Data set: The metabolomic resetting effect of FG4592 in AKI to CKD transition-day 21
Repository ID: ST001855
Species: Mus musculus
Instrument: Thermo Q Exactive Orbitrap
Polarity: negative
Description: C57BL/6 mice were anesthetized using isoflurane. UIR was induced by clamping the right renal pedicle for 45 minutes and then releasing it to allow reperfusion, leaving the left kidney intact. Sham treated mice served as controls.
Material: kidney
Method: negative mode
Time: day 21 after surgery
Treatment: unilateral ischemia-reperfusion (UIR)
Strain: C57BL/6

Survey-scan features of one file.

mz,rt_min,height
283.069,2.85,1.2e5
272.959,2.85,4.7e4
130.982,2.85,3.2e5
181.036,2.85,1.4e5
306.120,2.85,1.4e5
245.013,2.85,5.3e4
145.097,2.86,2.0e5
258.157,2.86,4.0e4
423.031,2.87,5.8e4
141.054,2.87,3.9e4
117.018,2.88,2.3e5
363.189,2.88,7.7e4
116.070,2.88,8.2e5
130.050,2.88,2.8e5
144.065,2.88,2.1e5
159.978,2.88,1.9e5
232.028,2.88,8.5e4
330.047,2.88,7.9e4
189.033,2.88,6.2e4
273.892,2.88,5.0e4
217.108,2.88,4.0e4
215.103,2.89,1.1e5
262.130,2.89,5.5e4
245.125,2.89,5.4e4
161.081,2.89,3.9e4
286.003,2.89,5.2e5
137.023,2.89,2.4e5
232.130,2.89,3.9e4
130.982,2.91,3.2e5
129.018,2.91,1.9e5
125.034,2.91,1.8e5
248.023,2.91,6.6e4
205.035,2.91,5.5e4
131.034,2.91,2.7e5
132.980,2.91,5.3e4
154.997,2.91,4.8e4
137.023,2.92,2.5e5
336.061,2.92,5.7e4
130.050,2.93,2.8e5
249.007,2.93,2.7e5
144.065,2.93,2.1e5
112.984,2.94,4.9e5
104.034,2.94,4.8e5
129.018,2.94,1.9e5
113.023,2.94,1.5e5
114.055,2.94,1.4e5
147.029,2.94,1.4e5
337.089,2.94,4.6e4
274.094,2.95,4.3e5
142.050,2.95,4.1e5
134.046,2.95,3.7e5
192.033,2.96,8.8e4
236.056,2.96,7.7e4
84.950,2.96,6.9e4
188.986,2.96,4.2e4
285.062,2.97,5.6e4
273.008,2.98,7.4e5
142.050,2.98,4.0e5
194.049,2.98,4.5e4
131.089,2.99,3.9e5
121.028,2.99,3.2e5
144.065,2.99,2.9e5
130.050,2.99,2.7e5
244.068,2.99,1.7e5
206.012,2.99,1.2e5
104.034,3.00,3.4e5
124.039,3.00,3.2e5
188.092,3.00,2.3e5
246.016,3.00,8.1e4
242.078,3.00,7.4e4
136.039,3.00,6.8e4
180.015,3.00,6.6e4
230.012,3.00,6.3e4
202.071,3.00,5.8e4
126.000,3.00,5.6e4
286.912,3.00,5.2e4
186.022,3.00,4.7e4
218.963,3.00,3.7e4
130.081,3.00,3.7e4
134.893,3.01,8.1e5
122.023,3.01,5.0e5
238.049,3.01,6.1e4
217.108,3.01,5.2e4
116.034,3.02,2.4e5
112.984,3.03,4.6e5
148.951,3.03,6.3e4
169.991,3.03,5.2e4
190.017,3.03,3.9e4
301.057,3.03,3.5e4
154.946,3.03,3.5e4
116.070,3.04,8.3e5
148.043,3.04,4.5e5
325.108,3.04,2.9e5
130.982,3.04,2.8e5
236.002,3.04,2.3e5
220.064,3.04,2.3e5
90.026,3.04,2.1e5
195.050,3.04,2.1e5
133.013,3.04,1.4e5
248.054,3.04,1.3e5
328.117,3.04,1.1e5
215.103,3.04,1.0e5
174.022,3.04,7.0e4
429.116,3.04,6.6e4
342.088,3.04,6.5e4
264.028,3.04,5.6e4
247.008,3.04,4.0e4
333.121,3.04,3.6e4
269.014,3.04,3.5e4
87.007,3.06,4.2e5
134.046,3.06,3.8e5
202.108,3.06,3.5e5
294.047,3.06,2.1e5
279.992,3.06,2.0e5
383.123,3.06,1.9e5
129.018,3.06,1.8e5
147.029,3.06,1.6e5
163.039,3.06,1.5e5
249.981,3.06,1.5e5
355.136,3.06,1.2e5
392.066,3.06,9.3e4
277.978,3.06,8.0e4
119.049,3.06,7.2e4
444.174,3.06,6.4e4
397.047,3.06,6.2e4
181.062,3.06,6.1e4
182.070,3.06,5.9e4
262.039,3.06,5.8e4
279.975,3.06,4.9e4
232.119,3.06,4.8e4
154.013,3.06,4.4e4
353.049,3.06,4.1e4
376.102,3.06,4.0e4
223.075,3.08,1.7e5
151.018,3.10,1.3e5
236.985,3.10,3.8e4
181.050,3.11,1.5e5
135.044,3.11,1.1e5
186.076,3.11,5.0e4
251.951,3.12,6.9e4
250.951,3.13,8.1e5
136.027,3.13,2.3e5
325.042,3.13,2.1e5
265.007,3.13,1.6e5
280.984,3.13,8.9e4
280.086,3.13,8.8e4
108.018,3.13,4.9e4
152.022,3.14,6.6e5
303.060,3.14,4.2e5
370.137,3.14,2.6e5
214.021,3.14,2.2e5
234.987,3.14,1.2e5
322.078,3.14,8.6e4
350.096,3.14,5.9e4
341.016,3.14,5.7e4
248.957,3.14,4.4e4
372.062,3.14,3.5e4
244.068,3.15,3.5e5
124.039,3.15,3.3e5
260.046,3.15,1.1e5
281.099,3.15,1.0e5
220.028,3.15,7.9e4
219.014,3.15,5.9e4
187.002,3.15,5.7e4
116.919,3.15,4.7e4
203.111,3.15,4.4e4
116.070,3.16,7.9e5
104.034,3.16,3.4e5
129.054,3.16,2.5e5
145.097,3.16,2.2e5
318.029,3.16,1.7e5
126.030,3.16,1.6e5
437.215,3.16,1.3e5
146.081,3.16,9.5e4
309.047,3.16,8.8e4
264.989,3.16,8.2e4
131.083,3.16,4.5e4
173.045,3.16,3.9e4
198.075,3.16,3.8e4
109.039,3.16,3.7e4
100.002,3.16,3.5e4
122.023,3.17,4.9e5
116.034,3.17,2.3e5
125.034,3.17,1.8e5
254.080,3.17,1.5e5
92.024,3.17,6.7e4
186.022,3.17,6.2e4
232.962,3.17,5.0e4
309.026,3.17,3.9e4
234.956,3.18,8.6e5
136.027,3.18,6.9e5
87.007,3.18,5.0e5
115.919,3.18,2.7e5
117.018,3.18,2.5e5
203.018,3.18,1.3e5
293.052,3.18,1.1e5
249.011,3.18,1.0e5
172.061,3.18,4.6e4
187.108,3.18,4.5e4
334.101,3.18,4.3e4
92.673,3.18,3.7e4
233.154,3.18,3.7e4
203.005,3.19,1.2e5
173.004,3.19,8.0e4
235.956,3.19,7.2e4
181.036,3.19,7.2e4
316.999,3.19,6.0e4
323.135,3.19,5.2e4
150.041,3.19,4.7e4
171.007,3.19,2.2e5
275.024,3.19,7.8e4
192.980,3.19,7.5e4
271.070,3.19,4.6e4
112.984,3.20,4.4e5
239.016,3.20,2.1e5
150.041,3.21,3.5e4
116.070,3.22,7.1e5
143.914,3.22,1.1e5
222.077,3.22,4.1e4
130.982,3.23,2.7e5
117.018,3.23,2.0e5
112.984,3.25,3.8e5
130.050,3.25,2.2e5
273.891,3.25,7.2e4
134.893,3.26,8.2e5
166.050,3.26,1.5e5
188.092,3.26,1.4e5
126.030,3.26,1.4e5
96.968,3.27,1.6e5
235.953,3.27,5.5e4
204.981,3.28,4.9e4
350.861,3.30,3.6e4
130.982,3.31,2.6e5
119.034,3.31,9.0e4
144.065,3.32,2.0e5
215.032,3.32,5.1e4
117.927,3.33,1.4e5
256.919,3.33,4.1e4
129.018,3.33,1.6e5
134.046,3.34,3.5e5
216.013,3.34,3.5e4
134.046,3.36,3.0e5
130.982,3.36,2.6e5
272.884,3.37,4.3e5
145.097,3.37,1.7e5
273.884,3.37,9.5e4
248.023,3.38,2.6e5
117.927,3.38,1.3e5
263.023,3.38,1.2e5
262.130,3.41,1.1e5
205.035,3.41,6.5e4
130.982,3.42,2.7e5
116.070,3.43,7.0e5
87.007,3.43,4.6e5
104.034,3.43,3.3e5
130.050,3.43,2.5e5
208.934,3.43,1.3e5
208.061,3.43,5.4e4
134.046,3.44,3.4e5
145.097,3.44,1.7e5
206.045,3.44,1.2e5
311.029,3.44,8.0e4
118.925,3.44,4.8e4
168.066,3.44,3.7e4
151.025,3.45,5.4e5
137.023,3.45,2.4e5
264.048,3.45,4.6e4
134.893,3.46,8.5e5
227.067,3.46,2.7e5
117.018,3.46,2.4e5
117.927,3.46,1.4e5
84.950,3.46,5.3e4
167.045,3.46,5.0e4
168.029,3.46,3.5e4
273.073,3.47,2.2e5
145.049,3.47,1.8e5
147.029,3.47,1.5e5
146.960,3.47,1.2e5
290.064,3.47,1.1e5
337.045,3.47,6.8e4
342.120,3.48,6.3e5
112.984,3.48,4.2e5
263.044,3.48,3.8e5
104.034,3.48,2.9e5
378.097,3.48,3.5e4
144.065,3.49,1.9e5
252.088,3.49,9.4e4
206.012,3.49,3.8e4
176.038,3.50,1.9e5
265.041,3.50,1.3e5
174.022,3.50,5.0e4
154.061,3.50,3.8e4
116.070,3.52,6.2e5
210.931,3.52,5.4e4
165.066,3.52,4.0e4
130.982,3.53,2.5e5
188.985,3.53,7.8e4
330.070,3.54,6.1e4
131.034,3.56,2.6e5
130.050,3.56,2.5e5
117.018,3.56,2.2e5
134.893,3.56,8.3e5
104.034,3.56,2.8e5
82.953,3.56,1.1e5
303.051,3.56,8.5e4
381.054,3.56,4.7e4
134.046,3.56,3.2e5
203.997,3.56,2.0e5
130.982,3.57,2.3e5
335.061,3.57,4.7e4
268.071,3.58,3.5e4
268.077,3.59,2.8e5
117.927,3.59,1.3e5
246.008,3.59,3.5e4
220.065,3.60,4.3e4
117.018,3.61,2.5e5
116.034,3.61,2.1e5
244.059,3.62,4.4e4
327.024,3.63,6.9e5
122.023,3.63,4.6e5
200.056,3.63,9.5e4
180.015,3.63,5.2e4
311.050,3.63,3.8e4
280.036,3.63,3.5e4
360.999,3.63,2.8e5
342.988,3.63,2.4e5
312.109,3.63,6.2e4
409.110,3.63,5.9e4
325.985,3.63,5.8e4
511.144,3.63,5.3e4
357.043,3.63,5.3e4
495.118,3.63,3.7e4
117.927,3.64,1.6e5
135.893,3.64,1.1e5
82.953,3.65,1.0e5
130.050,3.65,2.5e5
144.065,3.65,1.9e5
129.018,3.65,1.7e5
142.050,3.66,2.4e5
126.029,3.66,1.2e5
104.034,3.68,3.0e5
145.049,3.68,1.8e5
145.097,3.68,1.6e5
82.953,3.68,1.2e5
116.070,3.69,6.3e5
112.984,3.69,4.1e5
118.049,3.69,3.6e5
151.025,3.72,4.2e5
130.982,3.72,2.6e5
279.996,3.72,1.3e5
116.070,3.73,5.8e5
112.984,3.73,3.8e5
117.018,3.73,2.5e5
114.055,3.73,1.0e5
210.931,3.73,6.0e4
134.893,3.74,7.4e5
119.035,3.74,1.3e5
259.130,3.74,9.8e4
144.065,3.75,1.8e5
147.029,3.76,1.2e5
194.045,3.77,1.1e5
272.959,3.77,4.4e4
130.050,3.79,2.4e5
204.981,3.79,5.2e4
174.076,3.79,4.0e4
272.884,3.80,5.1e5
190.054,3.80,1.2e5
173.986,3.80,8.8e4
274.881,3.80,5.1e4
350.861,3.81,5.8e4
112.984,3.82,4.1e5
137.023,3.82,2.3e5
115.002,3.82,4.9e4
116.070,3.84,5.4e5
144.065,3.84,1.8e5
134.893,3.85,7.1e5
112.984,3.85,4.0e5
137.023,3.85,2.4e5
117.018,3.85,2.3e5
130.982,3.85,2.3e5
147.029,3.86,1.3e5
117.927,3.86,1.2e5
195.905,3.87,5.2e5
117.018,3.87,2.1e5
192.911,3.87,1.8e5
225.017,3.87,6.8e4
256.919,3.88,5.8e4
134.046,3.89,3.4e5
112.984,3.90,4.2e5
151.025,3.90,3.9e5
340.104,3.90,1.2e5
188.092,3.90,6.6e4
154.013,3.90,3.9e4
293.066,3.90,4.8e4
257.089,3.90,4.1e4
292.141,3.91,4.4e5
117.018,3.91,2.3e5
202.108,3.91,1.3e5
208.934,3.91,1.3e5
392.066,3.91,4.8e4
